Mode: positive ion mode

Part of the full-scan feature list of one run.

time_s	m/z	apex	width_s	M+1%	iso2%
994	606.613	4.7e1	7	-	-
995	101.075	1.5e2	81	-	-
996	578.569	5.0e1	3	-	-
996	618.601	4.7e1	23	-	-
997	338.356	4.8e1	8	-	-
999	622.635	4.8e1	7	-	-
999	413.276	7.9e2	4	26	-
999	391.294	5.9e2	4	30	-
999	803.559	1.5e2	3	51	-
1000	149.030	1.5e2	5	13	-
1000	279.171	6.2e1	4	-	-
1001	393.308	2.3e2	4	-	-
1001	578.571	4.8e1	8	-	-
1001	371.326	6.3e1	4	35	-
1002	608.623	4.8e1	7	53	-
1004	550.543	4.7e1	15	-	-
1007	536.184	1.6e2	5	54	32
1008	538.173	7.3e1	4	-	-
1008	594.613	5.7e1	7	-	-
1008	622.633	4.8e1	4	-	-
1009	536.178	1.5e2	7	-	-
1010	568.596	4.6e1	6	-	-
1012	604.578	5.2e1	8	-	-
1013	606.609	5.1e1	13	-	-
1014	564.563	5.5e1	12	-	-
1015	622.626	4.8e1	5	-	-
1015	636.648	4.5e1	12	-	-
1016	592.582	5.0e1	7	-	-
1019	338.322	2.6e3	2	-	-
1019	339.348	1.6e3	4	-	-
1019	675.690	6.4e2	3	-	-
1019	338.792	3.4e2	2	-	-
1019	338.877	2.7e2	2	-	-
1019	321.324	2.6e2	4	25	-
1019	340.367	2.2e2	3	-	-
1019	406.343	1.5e2	3	31	-
1019	677.695	8.5e1	3	-	-
1019	251.196	5.8e1	6	-	-
1020	250.186	3.1e2	5	-	-
1020	228.204	1.9e2	3	-	-
1020	312.338	1.4e2	4	-	-
1023	413.278	5.0e1	8	-	-
1023	578.577	5.5e1	4	-	-
1023	552.553	5.3e1	6	-	-
1024	596.611	5.5e1	4	53	-
1024	634.640	5.9e1	5	52	-
1025	550.542	4.9e1	8	-	-
1025	606.605	6.7e1	7	63	-
1025	566.572	5.3e1	6	-	-
1025	576.563	4.9e1	9	-	-
1026	660.651	4.9e1	10	-	-
1026	764.546	2.1e2	5	39	-
1026	685.453	1.5e2	5	49	17
1026	763.533	1.4e2	5	-	-
1026	663.467	1.3e2	3	49	-
1026	708.523	1.2e2	4	-	-
1026	742.509	1.0e2	5	-	-
1026	638.668	5.0e1	4	-	-
1027	750.537	3.0e2	5	53	19
1027	708.533	1.3e2	4	-	-
1027	694.521	6.1e1	5	-	-
1027	620.623	7.4e1	19	-	-
1027	622.640	6.2e1	12	-	-
1028	663.475	1.1e2	2	58	-
1028	580.586	7.0e1	10	-	-
1028	678.691	4.8e1	3	-	-
1028	590.581	5.7e1	4	-	-
1028	604.580	5.5e1	5	-	-
1029	566.578	6.3e1	13	-	-
1029	632.629	5.3e1	7	-	-
1029	538.541	5.7e1	11	-	-
1030	634.638	8.5e1	21	-	-
1030	622.628	6.2e1	7	-	-
1030	608.627	7.3e1	6	-	-
1031	648.653	5.8e1	14	-	-
1031	552.562	5.8e1	9	-	-
1031	102.133	5.5e1	69	-	-
1032	636.651	7.0e1	30	-	-
1032	646.632	6.1e1	13	-	-
1033	660.641	5.1e1	10	-	-
1033	650.660	6.4e1	14	-	-
1033	590.569	5.4e1	13	-	-
1033	616.585	4.8e1	5	-	-
1033	595.602	4.7e1	14	-	-
1034	596.627	6.3e1	5	-	-
1034	550.542	5.6e1	4	-	-
1036	606.608	7.2e1	15	-	-
1036	576.565	5.6e1	6	-	-
1036	540.556	4.6e1	8	-	-
1037	554.578	5.5e1	18	-	-
1037	590.582	5.4e1	4	-	-
1037	564.558	5.4e1	16	-	-
1037	592.587	7.1e1	43	-	-
1038	610.636	6.6e1	9	-	-
1040	608.622	6.8e1	9	-	-
1040	582.600	5.1e1	5	-	-
1040	619.608	4.6e1	4	-	-
1040	662.652	5.4e1	8	-	-
1040	650.670	5.2e1	3	-	-
1040	568.596	4.5e1	7	38	-
1041	338.353	1.1e2	13	-	-
1041	622.643	6.0e1	5	-	-
1041	594.605	8.0e1	24	56	-
1042	578.564	6.1e1	4	-	-
1042	630.589	4.5e1	4	-	-
1042	566.580	4.9e1	5	-	-
1043	648.644	5.7e1	9	-	-
1043	602.573	4.6e1	13	-	-
1044	550.546	5.6e1	8	-	-
1044	582.607	5.0e1	11	-	-
1044	619.595	4.7e1	11	-	-
1044	622.629	6.7e1	8	-	-
1044	605.586	5.4e1	16	-	-
1044	638.656	4.7e1	5	-	-
1045	662.667	5.7e1	12	-	-
1046	619.595	4.7e1	11	-	-
1046	676.681	5.2e1	5	-	-
1047	674.670	4.7e1	14	-	-
1048	618.609	6.3e1	6	-	-
1048	590.564	5.5e1	7	-	-
1048	674.650	4.6e1	3	-	-
1049	606.597	6.9e1	12	-	-
1049	536.533	4.7e1	11	-	-
1049	590.577	6.4e1	10	-	-
1050	608.615	7.7e1	6	-	-
1050	607.605	5.0e1	7	-	-
1051	646.634	6.3e1	11	-	-
1051	622.627	7.2e1	11	-	-
1051	596.617	5.8e1	6	-	-
1052	578.571	6.4e1	21	-	-
1052	566.570	6.6e1	15	-	-
1052	580.577	5.6e1	2	-	-
1052	540.561	4.5e1	14	-	-
1053	182.196	5.0e1	7	-	-
1053	610.639	4.9e1	4	-	-
1053	550.539	4.6e1	10	-	-
1053	618.610	6.0e1	8	-	-
1054	338.350	6.8e1	15	-	-
1054	552.561	5.3e1	6	-	-
1055	171.191	1.3e2	4	-	-
1055	102.132	8.4e1	9	-	-
1055	100.117	6.7e1	3	-	-
1056	146.987	1.5e2	12	-	-
1056	620.613	6.6e1	3	-	-
1056	467.118	6.0e1	2	-	-
1056	636.657	5.6e1	4	-	-
1057	692.694	4.8e1	5	-	-
1057	265.978	8.3e1	5	-	-
1058	158.970	9.0e1	5	-	-
1058	566.902	6.0e1	10	-	-
1058	158.971	1.0e2	10	-	-
1058	566.580	5.6e1	8	-	-
1058	606.608	5.4e1	4	-	-
1058	650.661	4.6e1	8	62	-
1060	590.568	5.7e1	5	-	-
1060	634.888	5.7e1	9	-	-
1060	498.914	5.3e1	5	-	-
1060	702.880	4.5e1	5	-	-
1060	226.961	1.9e2	13	-	-
1060	430.924	1.2e2	11	-	-
1060	618.598	6.9e1	10	-	-
1060	580.587	6.4e1	5	-	-
1060	662.659	5.8e1	9	-	-
1061	265.972	8.0e1	10	-	-
1061	676.667	6.3e1	5	-	-
1061	362.940	7.7e1	10	-	-
1061	636.640	6.1e1	8	-	-
1062	568.576	6.0e1	4	-	-
1062	606.598	7.4e1	9	-	-
1062	608.607	7.1e1	5	-	-
1062	634.630	6.6e1	17	-	-
1062	632.615	6.0e1	10	-	-
1062	678.671	4.8e1	5	-	-
1062	619.606	4.7e1	4	-	-
1063	608.616	7.3e1	12	-	-
1063	624.649	5.1e1	3	-	-
1063	610.640	5.8e1	3	-	-
1063	548.521	4.6e1	11	-	-
1064	265.975	6.6e1	6	-	-
1064	596.620	5.5e1	5	-	-
1064	562.544	5.0e1	3	-	-
1064	552.561	5.0e1	6	-	-
1064	620.617	6.7e1	10	-	-
1064	648.650	6.1e1	10	-	-
1064	568.585	5.6e1	4	-	-
1065	590.578	5.6e1	7	-	-
1065	676.684	5.0e1	5	-	-
1066	646.633	5.8e1	8	-	-
1066	576.565	5.0e1	8	-	-
1066	591.569	4.6e1	6	-	-
1066	605.581	4.9e1	7	-	-
1066	554.568	4.8e1	3	-	-
1067	594.606	7.2e1	20	-	-
1067	622.631	5.4e1	4	-	-
1067	538.542	5.4e1	10	-	-
1067	550.542	4.8e1	11	-	-
1067	563.538	4.6e1	4	-	-
1067	103.961	1.1e2	15	-	-
1068	146.985	1.9e2	3	-	-
1068	608.629	7.0e1	3	-	-
